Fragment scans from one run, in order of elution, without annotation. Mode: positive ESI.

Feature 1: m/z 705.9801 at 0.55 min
84.0766 <4>
164.9615 <4>
178.9725 <4>
228.9654 <7>
252.9299 <4>
254.9252 <6>
271.0023 <4>
337.1075 <5>
350.8725 <4>
358.2393 <4>
403.0131 <4>
449.9767 <7>
533.9452 <5>
576.0959 <5>
577.6633 <5>
582.0212 <7>
602.0144 <7>
603.0766 <4>
616.5557 <4>
622.0435 <13>
624.2846 <4>
644.0098 <100>
645.0158 <13>
655.4919 <4>
678.9698 <4>
705.9796 <73>

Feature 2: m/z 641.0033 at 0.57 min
165.9414 <19>
186.9664 <19>
282.9129 <12>
286.8786 <10>
316.9388 <17>
333.9460 <10>
336.8978 <11>
343.9310 <11>
347.9693 <11>
353.9740 <14>
374.7915 <10>
378.8669 <12>
384.9928 <9>
427.1097 <10>
429.4989 <18>
429.9890 <11>
441.8816 <10>
455.9954 <20>
469.9594 <11>
472.8690 <10>
476.8968 <12>
491.9311 <12>
502.8279 <10>
521.0961 <12>
522.0124 <15>
526.8223 <10>
533.0234 <16>
562.0062 <12>
570.0369 <12>
582.0344 <11>
591.9866 <19>
602.0219 <91>
603.0357 <10>
617.9648 <26>
638.9705 <9>
640.9995 <100>

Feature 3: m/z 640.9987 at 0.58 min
167.0144 <28>
204.9731 <19>
214.8773 <19>
227.9855 <16>
246.9283 <18>
247.9343 <17>
254.9275 <17>
283.7378 <17>
285.9499 <17>
287.9498 <16>
291.9708 <15>
298.7374 <27>
302.8663 <16>
302.9974 <15>
304.9493 <15>
335.8883 <15>
337.2032 <14>
373.9742 <17>
387.1181 <15>
399.0709 <15>
413.4304 <20>
414.9644 <15>
455.9823 <17>
494.1837 <14>
496.4602 <17>
501.9946 <15>
534.4304 <18>
560.9271 <15>
595.1865 <23>
598.4092 <19>
601.9707 <17>
602.0201 <92>
603.0193 <18>
605.9838 <18>
641.0018 <100>

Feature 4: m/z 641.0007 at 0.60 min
185.0416 <7>
189.9604 <7>
200.9803 <7>
210.9154 <14>
246.8338 <7>
267.9387 <8>
289.9702 <9>
311.9578 <8>
330.9972 <8>
331.9863 <9>
338.0018 <8>
338.9556 <10>
348.0008 <8>
437.9758 <8>
445.4849 <15>
475.9774 <12>
517.9973 <19>
531.8047 <8>
532.0560 <9>
535.5085 <14>
538.0063 <10>
540.0087 <11>
540.7964 <7>
541.9906 <10>
546.6950 <10>
561.9790 <8>
582.0057 <14>
602.0305 <84>
603.0363 <13>
625.1597 <9>
637.9860 <9>
641.0035 <100>

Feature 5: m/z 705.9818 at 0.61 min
88.1121 <6>
199.0465 <6>
245.9351 <6>
280.9856 <6>
291.9294 <5>
314.0886 <8>
329.9549 <15>
341.9537 <5>
342.0026 <5>
406.0329 <9>
406.4116 <6>
413.9087 <5>
424.8479 <5>
429.9269 <6>
449.1907 <11>
451.8842 <9>
474.1179 <6>
480.9129 <6>
518.0012 <15>
520.9559 <6>
526.8812 <7>
547.6069 <10>
550.6268 <12>
582.1356 <8>
582.9321 <6>
599.9748 <5>
602.0197 <28>
605.7794 <7>
622.0563 <9>
641.5080 <6>
644.0172 <82>
645.0096 <17>
645.9689 <6>
666.9438 <6>
697.9910 <7>
705.9850 <100>

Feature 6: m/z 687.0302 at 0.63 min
269.9932 <22>
311.1880 <12>
340.2212 <13>
350.3230 <14>
363.8712 <16>
376.7178 <30>
377.0316 <24>
377.1493 <12>
378.0088 <17>
383.8535 <14>
385.9826 <21>
392.9673 <12>
397.0212 <47>
397.9651 <15>
415.9743 <14>
444.8137 <12>
459.8925 <16>
521.9824 <16>
539.9979 <28>
541.0168 <12>
558.0209 <12>
601.9397 <21>
602.0237 <27>
618.0689 <12>
621.1022 <15>
621.9554 <14>
622.0290 <100>
629.2513 <15>
634.9489 <21>
641.0078 <37>
645.7292 <13>
650.0302 <23>
653.3586 <14>
666.9913 <25>
668.0049 <21>
668.8669 <14>

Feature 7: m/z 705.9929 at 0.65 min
186.9613 <5>
223.9780 <4>
246.9180 <5>
248.9117 <5>
264.9232 <6>
290.0110 <6>
323.2584 <4>
329.9265 <5>
397.8805 <4>
413.2747 <6>
413.9770 <4>
415.9801 <10>
430.8353 <4>
445.8073 <5>
473.9893 <5>
550.5323 <6>
565.8622 <5>
567.7575 <4>
576.1866 <5>
577.4935 <4>
583.0171 <11>
602.0164 <19>
603.0159 <7>
604.0416 <6>
610.8280 <5>
617.9722 <6>
619.1111 <4>
622.0178 <7>
622.0494 <9>
640.2925 <4>
641.4971 <4>
644.0111 <100>
645.0154 <21>
645.9615 <5>
666.8315 <5>
685.9504 <7>

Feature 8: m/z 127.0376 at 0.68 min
80.0523 <5>
81.0373 <5>
84.9264 <6>
84.9607 <71>
93.0586 <4>
102.9709 <5>
108.0474 <7>
109.0600 <8>
110.0297 <5>
110.9772 <5>
127.0393 <100>

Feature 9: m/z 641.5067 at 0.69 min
186.9659 <17>
203.0799 <16>
220.1331 <13>
244.9322 <19>
246.9204 <12>
274.9252 <14>
309.9520 <30>
337.2079 <14>
339.2160 <16>
350.0179 <15>
351.9526 <14>
359.2428 <13>
365.1494 <13>
415.9792 <16>
455.9793 <16>
486.0694 <12>
500.8764 <13>
503.2365 <12>
516.3892 <17>
520.3935 <14>
527.8763 <14>
538.0120 <13>
551.4299 <14>
561.9984 <27>
564.9335 <27>
574.9185 <17>
597.9814 <20>
602.0212 <100>
603.0149 <18>
619.9630 <14>
622.9729 <16>
631.0089 <28>
637.9662 <18>
641.5046 <51>

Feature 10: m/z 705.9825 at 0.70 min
89.0674 <6>
195.0656 <7>
221.0660 <6>
226.8127 <6>
229.9206 <9>
249.9929 <6>
273.0607 <6>
302.9525 <7>
332.9310 <6>
361.2019 <6>
393.9680 <7>
397.1409 <6>
412.9562 <6>
455.9830 <13>
477.9928 <7>
500.9721 <5>
514.7982 <10>
518.0113 <6>
541.9138 <10>
552.2112 <8>
554.4600 <6>
555.3012 <9>
565.2761 <7>
573.0289 <8>
602.0245 <27>
603.0348 <7>
622.0132 <6>
623.0220 <6>
626.6995 <5>
638.6727 <6>
641.0036 <7>
644.0021 <100>
645.0120 <32>
658.9739 <8>
674.9277 <6>
705.9788 <69>

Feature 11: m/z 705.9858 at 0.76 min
84.0840 <5>
84.9619 <4>
166.9590 <4>
182.9992 <5>
250.9830 <4>
270.9900 <4>
318.8859 <5>
329.9973 <5>
350.8196 <6>
356.9626 <7>
360.9242 <4>
372.9470 <4>
383.2259 <5>
422.8167 <4>
435.9875 <8>
481.1539 <6>
553.9562 <5>
577.9211 <6>
601.9835 <6>
602.0260 <15>
603.0536 <6>
615.9261 <4>
622.0264 <16>
631.9583 <4>
637.9541 <6>
643.9564 <9>
644.0085 <100>
644.3552 <7>
645.9977 <7>
655.0512 <4>
677.9824 <5>
685.9816 <4>
688.7171 <4>
703.9883 <6>
705.9862 <30>

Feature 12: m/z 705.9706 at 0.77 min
84.9142 <5>
228.9102 <4>
248.0045 <4>
298.9792 <5>
363.0212 <4>
373.9628 <4>
415.9842 <7>
519.9970 <4>
521.0057 <5>
539.9271 <4>
577.1276 <4>
583.0007 <4>
584.1940 <5>
586.9255 <6>
602.0214 <18>
603.0281 <5>
622.0298 <11>
637.9852 <4>
644.0099 <100>
645.0120 <18>
646.0596 <5>
651.4494 <5>
692.8159 <4>
705.9810 <24>

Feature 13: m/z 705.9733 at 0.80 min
212.9169 <5>
287.9426 <9>
290.9922 <5>
320.8554 <7>
331.0004 <8>
331.7611 <8>
338.2132 <5>
346.0193 <5>
379.4080 <6>
393.9656 <11>
417.9684 <5>
435.9650 <5>
441.6535 <7>
444.8014 <8>
448.9597 <6>
477.9804 <7>
517.8220 <6>
517.9992 <6>
520.0001 <5>
526.2078 <6>
526.6501 <5>
568.4880 <6>
570.4586 <8>
577.8904 <5>
583.0244 <7>
601.9625 <5>
602.0231 <28>
622.0371 <10>
642.4878 <7>
643.8953 <7>
644.0100 <100>
645.0004 <15>
646.0302 <13>
653.5972 <5>
685.9493 <6>
705.9781 <42>

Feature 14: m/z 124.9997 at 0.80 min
84.9611 <100>
93.0231 <9>
97.9916 <6>
102.9537 <6>
102.9744 <6>
106.9948 <8>
108.0478 <6>
109.0151 <8>
120.9780 <13>

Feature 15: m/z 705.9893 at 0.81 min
84.9118 <6>
149.0638 <4>
172.9903 <4>
308.8951 <5>
326.9457 <4>
329.9557 <5>
331.2254 <4>
347.9318 <7>
356.9638 <7>
379.9500 <5>
393.9617 <7>
394.7744 <5>
407.0626 <5>
423.2438 <4>
427.1699 <5>
448.9919 <5>
521.0079 <4>
533.3669 <5>
582.0335 <11>
602.0208 <22>
603.0292 <4>
611.9520 <5>
641.0001 <13>
641.5045 <5>
644.0119 <100>
645.0087 <20>
658.9737 <4>
659.5302 <5>
685.9549 <5>
687.6540 <6>
690.0041 <7>
703.9393 <4>
705.9789 <36>

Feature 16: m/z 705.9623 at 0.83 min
82.9452 <7>
143.0005 <6>
143.0729 <5>
204.9689 <9>
265.9453 <5>
267.9408 <6>
268.9232 <5>
281.8555 <7>
294.9357 <5>
373.9569 <6>
374.9975 <5>
385.8957 <9>
394.9587 <6>
396.8776 <5>
407.9228 <7>
415.9745 <5>
423.2333 <6>
439.1221 <6>
454.0134 <6>
458.4684 <5>
475.2214 <6>
511.4018 <7>
518.0097 <10>
556.8982 <5>
558.0305 <6>
573.1658 <5>
602.0233 <27>
621.9468 <6>
622.0401 <11>
623.0168 <7>
643.5015 <6>
644.0108 <100>
645.0153 <5>
646.0580 <8>
650.5187 <7>
685.9722 <8>

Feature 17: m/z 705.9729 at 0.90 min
88.1153 <11>
158.9962 <9>
189.0100 <8>
262.0024 <11>
267.9613 <7>
311.9410 <8>
312.0052 <8>
337.0130 <11>
349.9368 <8>
350.1718 <7>
351.9628 <7>
371.9684 <9>
373.8813 <7>
375.2184 <7>
396.9820 <8>
422.4114 <6>
436.0057 <9>
475.9977 <6>
476.1135 <7>
497.9064 <7>
511.9088 <6>
534.9971 <6>
538.0170 <6>
544.1074 <9>
582.0228 <19>
582.3605 <8>
583.0240 <9>
602.0222 <12>
606.5366 <8>
622.0409 <16>
640.9845 <9>
644.0085 <100>
644.1065 <8>
645.0168 <37>
678.0004 <11>
698.9895 <7>

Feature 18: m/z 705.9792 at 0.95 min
245.9413 <5>
268.9518 <4>
296.2563 <5>
329.9589 <4>
332.9276 <4>
334.9615 <5>
355.2175 <5>
385.9205 <4>
397.0153 <4>
428.0652 <5>
495.4322 <4>
508.4078 <6>
543.1216 <5>
550.0223 <4>
570.0653 <5>
578.7363 <4>
583.0423 <6>
602.0195 <18>
605.1246 <4>
611.6611 <4>
622.0414 <10>
625.3609 <5>
640.9946 <6>
644.0106 <100>
645.0135 <14>
685.9752 <11>
688.7283 <4>
705.9836 <47>

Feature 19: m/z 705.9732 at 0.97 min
192.0670 <7>
193.0377 <7>
268.9566 <10>
310.9429 <6>
316.1284 <6>
328.9340 <7>
338.0527 <10>
371.0729 <8>
371.9746 <9>
372.9516 <6>
393.9711 <6>
421.0009 <8>
423.9737 <11>
478.9537 <9>
491.9847 <6>
520.0158 <6>
562.0027 <11>
572.8430 <9>
575.8734 <6>
582.0166 <17>
602.0237 <46>
603.0499 <14>
604.0076 <13>
617.9554 <13>
621.9949 <6>
622.0345 <6>
632.6310 <8>
639.1971 <11>
641.0069 <16>
643.8816 <6>
643.9366 <8>
644.0125 <100>
644.9987 <19>
646.0272 <12>
665.9790 <9>
685.9761 <8>

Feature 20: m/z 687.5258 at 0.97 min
83.0250 <11>
130.9990 <19>
225.9903 <18>
247.9369 <10>
288.7001 <8>
312.9472 <11>
366.9047 <9>
376.7527 <14>
377.0100 <22>
377.2630 <9>
386.0295 <25>
397.0254 <14>
409.4539 <10>
435.9957 <13>
469.9514 <8>
475.9889 <9>
485.4734 <10>
522.0109 <15>
540.0078 <17>
540.1494 <10>
540.4634 <9>
541.0146 <10>
548.8422 <10>
562.0083 <14>
569.4745 <11>
581.6033 <11>
593.4091 <8>
602.0145 <15>
622.0305 <100>
623.0336 <11>
624.0025 <13>
641.4925 <11>
653.9530 <9>
657.9919 <11>
661.0216 <10>
667.0082 <13>

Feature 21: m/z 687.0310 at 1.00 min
131.0005 <51>
144.9967 <16>
149.0123 <16>
162.9682 <17>
241.0367 <24>
250.9031 <16>
254.9248 <15>
259.9413 <26>
270.9203 <18>
296.9129 <14>
303.0973 <16>
331.9591 <14>
336.0234 <24>
344.7341 <18>
350.8187 <16>
350.9546 <26>
353.0455 <16>
386.0346 <29>
413.9750 <16>
477.9783 <20>
484.8838 <14>
520.9051 <26>
540.0072 <19>
570.1057 <18>
571.9255 <24>
602.0143 <21>
603.0210 <15>
621.1207 <15>
622.0201 <100>
622.9976 <15>
623.0362 <31>
638.3982 <24>
641.0039 <36>
641.9969 <15>
643.0041 <24>
665.9928 <18>

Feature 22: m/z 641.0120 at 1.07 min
205.9892 <5>
246.0748 <10>
260.9244 <5>
268.9878 <6>
274.9331 <7>
296.9304 <6>
303.1065 <6>
337.1115 <6>
358.7688 <6>
373.9628 <5>
373.9949 <7>
379.0030 <7>
414.9388 <7>
433.9386 <10>
456.0114 <9>
460.9854 <6>
462.8638 <6>
490.7943 <7>
494.7722 <6>
497.5326 <7>
497.9865 <6>
517.9493 <6>
539.9991 <6>
543.0064 <6>
546.0438 <6>
551.2635 <6>
562.0062 <9>
582.9215 <8>
584.2247 <7>
600.0218 <5>
602.0212 <30>
603.0233 <9>
604.0282 <6>
622.0131 <10>
623.0280 <7>
641.0041 <100>

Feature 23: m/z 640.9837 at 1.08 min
163.0052 <19>
208.0089 <19>
223.8994 <14>
229.9829 <14>
246.9248 <17>
248.9094 <14>
265.9239 <14>
267.9440 <15>
286.9423 <14>
296.9391 <16>
344.8230 <14>
351.9655 <17>
363.0835 <14>
396.8887 <17>
413.9503 <14>
415.9901 <25>
422.4922 <21>
436.0047 <14>
501.5669 <16>
519.9942 <16>
529.5278 <15>
542.0008 <19>
562.5256 <22>
573.9641 <14>
575.9382 <19>
582.0068 <19>
582.1221 <19>
601.8300 <18>
601.9680 <15>
602.0257 <100>
619.9784 <16>
637.9747 <21>

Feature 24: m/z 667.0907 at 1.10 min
411.9722 <5>
475.9845 <4>
540.0136 <10>
558.0151 <9>
621.9108 <7>
622.0280 <100>
623.0296 <21>

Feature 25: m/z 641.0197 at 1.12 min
109.0856 <19>
214.9543 <12>
227.9625 <13>
254.9081 <13>
268.8392 <12>
268.9438 <24>
288.8930 <14>
290.0117 <12>
292.9253 <12>
330.9389 <15>
331.9551 <15>
338.0989 <12>
341.8268 <14>
374.9633 <12>
396.8145 <16>
413.9884 <15>
455.9964 <13>
456.8667 <13>
456.9914 <15>
475.5394 <14>
498.0048 <22>
502.9104 <17>
518.0109 <27>
518.9621 <17>
539.9948 <15>
542.0145 <12>
559.4949 <19>
562.0027 <19>
562.2320 <15>
582.0037 <31>
597.9687 <15>
601.2632 <17>
602.0193 <100>
603.0239 <21>
637.9768 <41>

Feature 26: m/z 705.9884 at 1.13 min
87.0597 <6>
102.9728 <5>
125.9928 <5>
136.0638 <7>
158.9554 <5>
182.9937 <4>
200.9932 <6>
244.9077 <4>
250.8918 <4>
257.9775 <5>
317.9782 <5>
361.2042 <4>
392.1719 <5>
393.9632 <8>
426.8265 <4>
463.8891 <6>
475.4068 <5>
582.0255 <4>
601.9527 <5>
602.0248 <25>
603.0071 <5>
611.1199 <5>
617.9551 <5>
622.0336 <20>
635.1250 <5>
641.0070 <6>
643.8662 <5>
643.9099 <4>
644.0079 <100>
645.0166 <18>
646.0138 <14>
680.0424 <4>
702.3264 <5>
705.9841 <50>

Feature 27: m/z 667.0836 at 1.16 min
245.9393 <7>
371.9654 <5>
433.9849 <5>
439.9017 <4>
540.0015 <13>
622.0281 <100>
623.0261 <16>
624.0292 <6>
640.9851 <6>

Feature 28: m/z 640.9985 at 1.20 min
185.9512 <23>
198.9057 <21>
219.0745 <24>
239.1330 <21>
245.9249 <18>
246.9178 <37>
250.9201 <26>
271.9646 <21>
286.9380 <31>
288.9211 <20>
288.9903 <21>
341.0189 <21>
349.9622 <20>
364.6531 <20>
410.7772 <23>
412.9573 <21>
422.8621 <23>
440.9790 <23>
445.6955 <24>
446.8755 <26>
453.9972 <20>
467.5349 <32>
479.5701 <25>
498.2979 <21>
501.9913 <22>
517.9996 <33>
520.0053 <21>
542.0063 <30>
543.2523 <19>
550.4884 <28>
602.0234 <100>
603.0291 <24>
604.0128 <23>
621.9825 <22>
637.9695 <38>
638.0013 <28>

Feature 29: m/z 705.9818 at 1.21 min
84.9623 <6>
191.0374 <5>
324.0184 <4>
329.9133 <5>
354.0096 <4>
397.9898 <5>
435.9718 <5>
442.0613 <4>
518.0059 <10>
536.9065 <4>
602.0178 <14>
644.0099 <100>
645.0162 <18>
677.9824 <4>
705.9783 <26>

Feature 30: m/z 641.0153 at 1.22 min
125.9908 <26>
186.9657 <13>
240.9268 <12>
269.9794 <19>
271.9251 <17>
286.0767 <13>
286.9471 <12>
288.9894 <16>
289.9878 <12>
299.0935 <13>
310.9323 <12>
310.9685 <14>
332.9365 <17>
343.1763 <12>
356.7881 <13>
377.9430 <15>
395.9732 <19>
415.9709 <14>
450.4529 <16>
481.0839 <16>
485.0375 <14>
496.9879 <18>
502.1982 <15>
519.0516 <14>
520.0182 <24>
536.0199 <15>
539.9990 <13>
553.2249 <15>
573.5593 <13>
582.0129 <20>
582.0480 <18>
589.9807 <14>
593.0013 <13>
596.7914 <13>
602.0250 <100>
604.0065 <13>

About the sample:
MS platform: impact
Study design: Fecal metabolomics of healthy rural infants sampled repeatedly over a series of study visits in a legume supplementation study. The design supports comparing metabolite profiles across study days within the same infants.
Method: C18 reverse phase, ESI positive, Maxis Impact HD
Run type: blank
Data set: Malawi Legume Study
